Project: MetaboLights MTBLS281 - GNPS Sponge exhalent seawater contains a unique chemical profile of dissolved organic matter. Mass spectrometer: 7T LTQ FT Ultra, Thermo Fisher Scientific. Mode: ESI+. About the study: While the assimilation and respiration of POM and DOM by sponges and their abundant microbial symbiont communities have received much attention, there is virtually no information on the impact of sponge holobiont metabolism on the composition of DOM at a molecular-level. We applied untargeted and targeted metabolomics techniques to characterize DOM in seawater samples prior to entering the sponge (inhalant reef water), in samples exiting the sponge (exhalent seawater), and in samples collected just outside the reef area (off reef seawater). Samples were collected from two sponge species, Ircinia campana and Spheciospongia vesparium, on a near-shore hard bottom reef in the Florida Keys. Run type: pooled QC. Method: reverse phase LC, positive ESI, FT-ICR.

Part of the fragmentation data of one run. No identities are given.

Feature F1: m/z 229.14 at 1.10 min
MZ = 211.0192; 146.9268; 128.9378; 193.1662; 201.0004; 212.0776; 188.0338; 184.8781; 184.1582; 186.9870; 169.9294; 168.9953; 97.0542; 151.0408
Abund = 100; 24; 19; 15; 8; 6; 6; 5; 4; 4; 3; 2; 2; 2

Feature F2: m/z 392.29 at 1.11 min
MZ = 149.0089; 374.0451; 150.1417; 328.9763; 166.9687; 279.9453; 312.9277; 218.0872; 332.3029; 364.4012; 274.2603; 365.0047; 291.0061; 342.0002
Abund = 100; 65; 64; 62; 42; 32; 25; 21; 19; 16; 16; 12; 9; 8

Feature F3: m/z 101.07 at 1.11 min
MZ = 82.9357; 59.8974; 72.9260; 58.8888; 91.9911; 71.8772; 73.9373
Abund = 100; 78; 28; 25; 6; 4; 2

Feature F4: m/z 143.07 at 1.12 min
MZ = 121.8621; 101.8854; 124.9471; 130.8278; 97.0461; 143.0727; 125.9658; 98.8918; 111.0145; 98.0302; 82.9338; 100.9338; 115.0418; 59.9716
Abund = 100; 69; 46; 30; 13; 7; 6; 5; 3; 2; 2; 2; 2; 2

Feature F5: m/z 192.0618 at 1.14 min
MZ = 150.9673; 164.0363; 150.0020; 119.0199; 156.1563; 174.0136; 174.9689; 168.8877; 180.1527; 136.1503; 178.0010; 147.9476; 170.9044; 165.1496
Abund = 100; 21; 17; 16; 15; 11; 6; 6; 5; 4; 4; 3; 3; 3

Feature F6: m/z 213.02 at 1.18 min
MZ = 194.9994; 171.7933; 168.9311; 194.0144; 184.9673; 198.1174; 176.8092; 156.9992; 140.8529; 183.8745; 166.0087; 155.0191; 170.9431; 139.1060
Abund = 100; 67; 47; 22; 16; 14; 12; 10; 10; 9; 7; 7; 7; 6

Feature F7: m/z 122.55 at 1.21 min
MZ = 101.8695; 103.8466; 110.8461; 106.0827; 77.0697; 119.8395; 80.9494; 104.9564; 99.9938; 94.9092
Abund = 100; 55; 25; 3; 3; 2; 2; 1; 1; 1

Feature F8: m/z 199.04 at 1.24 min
MZ = 157.9381; 154.8660; 170.9156; 152.9182; 181.0999; 82.9752; 97.0960; 107.0744; 95.0518; 155.9475; 124.9113; 121.1207; 100.0852; 81.0582
Abund = 100; 95; 45; 28; 27; 8; 6; 5; 5; 5; 5; 5; 4; 4

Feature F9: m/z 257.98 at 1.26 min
MZ = 239.8552; 216.8586; 198.8279; 234.8104; 215.9682; 211.9458; 245.7448; 239.0930; 248.2505; 236.7969; 214.9528; 211.0946; 214.0406; 187.1165
Abund = 100; 83; 13; 10; 8; 6; 6; 6; 5; 5; 4; 4; 4; 2

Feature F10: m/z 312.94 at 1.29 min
MZ = 198.9372; 271.9157; 268.7681; 295.0061; 182.8777; 244.9046; 266.8979; 271.1481; 285.0026; 238.8741; 253.1178; 158.9352; 282.0138; 284.2850
Abund = 100; 55; 37; 24; 21; 14; 12; 9; 6; 5; 4; 4; 4; 3

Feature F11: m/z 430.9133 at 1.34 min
MZ = 362.6582; 226.8965; 294.7424
Abund = 100; 13; 13

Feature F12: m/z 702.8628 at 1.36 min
MZ = 566.7188; 430.7164; 634.6561; 498.7287; 362.8294; 226.8075; 430.1655
Abund = 100; 43; 39; 12; 4; 2; 1

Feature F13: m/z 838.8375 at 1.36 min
MZ = 702.5352; 770.4957; 566.6772; 634.6421; 430.7109; 362.7755; 804.6014; 771.0315
Abund = 100; 38; 21; 17; 8; 2; 1; 1

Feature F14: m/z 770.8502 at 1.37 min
MZ = 634.6246; 702.5696; 498.6736; 566.6729; 430.8086; 362.8904; 634.0135
Abund = 100; 83; 27; 26; 11; 3; 1

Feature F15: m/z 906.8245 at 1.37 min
MZ = 770.4837; 702.4872; 838.5309; 634.5796; 566.7200; 430.7421; 498.7119; 872.5342; 769.7831; 634.0750; 804.6292
Abund = 100; 49; 49; 35; 9; 7; 7; 5; 3; 2; 2

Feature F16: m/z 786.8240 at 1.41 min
MZ = 650.5728; 718.5239; 514.6236; 582.7277; 702.4778; 446.6927; 634.7723; 566.6558; 430.9248; 498.8086; 651.1075; 634.2092; 242.9684; 648.2716
Abund = 100; 63; 30; 28; 10; 8; 5; 5; 2; 2; 2; 1; 1; 1

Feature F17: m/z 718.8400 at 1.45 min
MZ = 582.6336; 650.5494; 446.6516; 514.6068; 430.6545; 634.8075; 582.0654; 566.7917; 672.2906; 378.8656; 548.0009
Abund = 100; 43; 39; 14; 6; 5; 4; 3; 3; 2; 1

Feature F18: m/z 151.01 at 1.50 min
MZ = 109.9198; 132.0036; 133.0222; 127.8797; 113.9744; 87.9772
Abund = 100; 39; 6; 5; 3; 2

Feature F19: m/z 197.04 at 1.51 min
MZ = 150.8958; 178.9648; 154.9244; 168.9644; 178.1152; 176.0322; 187.9669; 156.0764; 185.1091; 152.1511; 127.0979; 161.0310; 154.0836; 136.1514
Abund = 100; 63; 38; 23; 20; 18; 18; 12; 11; 10; 9; 9; 7; 7

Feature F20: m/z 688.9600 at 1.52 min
MZ = 527.2067; 642.6763; 509.1422; 629.1179; 665.2558; 637.5082; 548.1850; 670.7579; 671.2681; 365.2057; 599.3422; 660.8205; 671.9433; 579.9690
Abund = 100; 57; 43; 42; 36; 32; 32; 28; 23; 21; 18; 18; 18; 17

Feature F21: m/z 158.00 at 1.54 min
MZ = 106.8657; 139.9119; 101.9930; 112.0101; 129.8902; 114.0526; 149.1011; 125.9287; 100.0097; 98.0409; 141.0573; 127.9629; 73.9660; 114.9133
Abund = 100; 18; 15; 13; 7; 5; 4; 4; 4; 3; 3; 2; 2; 2

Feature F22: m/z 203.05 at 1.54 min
MZ = 184.9331; 203.0463; 190.8789; 171.9787; 186.2036; 142.9603; 183.1638; 175.0376; 157.0542; 112.9841; 188.0090; 131.9861; 163.1610; 161.1829
Abund = 100; 27; 23; 13; 11; 10; 9; 9; 8; 6; 5; 5; 5; 4

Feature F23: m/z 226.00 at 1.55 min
MZ = 208.0345; 184.9018; 198.1285; 181.9788; 203.0122; 207.1448; 180.0269; 196.2309; 183.0552; 217.7451; 217.0649; 111.9738; 209.0259; 86.0702
Abund = 100; 20; 17; 17; 13; 12; 12; 9; 9; 8; 7; 6; 6; 5

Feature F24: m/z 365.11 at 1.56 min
MZ = 347.0987; 203.0018; 275.0267; 305.0370; 184.8801; 355.8485; 305.8688; 245.1959; 347.8675; 318.9732; 342.0714; 276.1976; 232.9274; 346.1232
Abund = 100; 34; 28; 21; 11; 8; 6; 5; 5; 5; 4; 4; 4; 4

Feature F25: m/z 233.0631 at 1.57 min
MZ = 215.0693; 164.8888; 142.9600; 224.1676; 187.0117; 190.0599; 216.1309; 172.9268; 191.0398; 169.1219; 187.9795; 197.2339; 148.0012; 202.7989
Abund = 100; 59; 28; 28; 15; 11; 11; 9; 8; 7; 7; 7; 6; 6

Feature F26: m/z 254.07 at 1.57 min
MZ = 148.0368; 87.9678; 236.1162; 129.9405; 162.1210; 179.8627; 101.9654; 213.0368; 212.1051; 235.0754; 174.1279; 175.9941; 170.1548; 183.2003
Abund = 100; 95; 89; 75; 56; 55; 52; 37; 34; 24; 23; 20; 19; 19

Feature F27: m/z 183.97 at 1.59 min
MZ = 142.8400; 141.8926; 166.0143; 124.0149; 156.0722; 138.1334; 96.0460; 125.0568; 164.8911; 111.9545; 139.8255; 126.0670; 166.9725; 101.0755
Abund = 100; 71; 50; 22; 16; 12; 9; 6; 6; 4; 3; 3; 3; 3

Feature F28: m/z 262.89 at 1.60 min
MZ = 164.8152; 244.9963; 244.0848; 217.1563; 235.1212; 234.0027; 142.9912; 203.1324; 219.0597; 233.1138; 221.1842; 254.2841; 175.7847; 221.8820
Abund = 100; 47; 21; 14; 6; 5; 4; 4; 3; 3; 3; 3; 2; 2

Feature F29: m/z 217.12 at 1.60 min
MZ = 199.0377; 173.0269; 175.0789; 157.1483; 171.0756; 154.9172; 161.1222; 199.8474; 175.9675; 131.0001; 185.2367; 145.1426; 94.9851; 128.9938
Abund = 100; 42; 30; 20; 19; 19; 18; 17; 14; 12; 10; 8; 7; 7

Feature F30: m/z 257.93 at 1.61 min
MZ = 240.1471; 239.1833; 240.7627; 220.9515; 214.9751; 171.0197; 215.8997; 229.0304; 214.0770; 138.0125; 179.1792; 221.8569; 196.1277; 236.2711
Abund = 100; 92; 57; 26; 26; 22; 22; 21; 19; 18; 17; 17; 15; 11
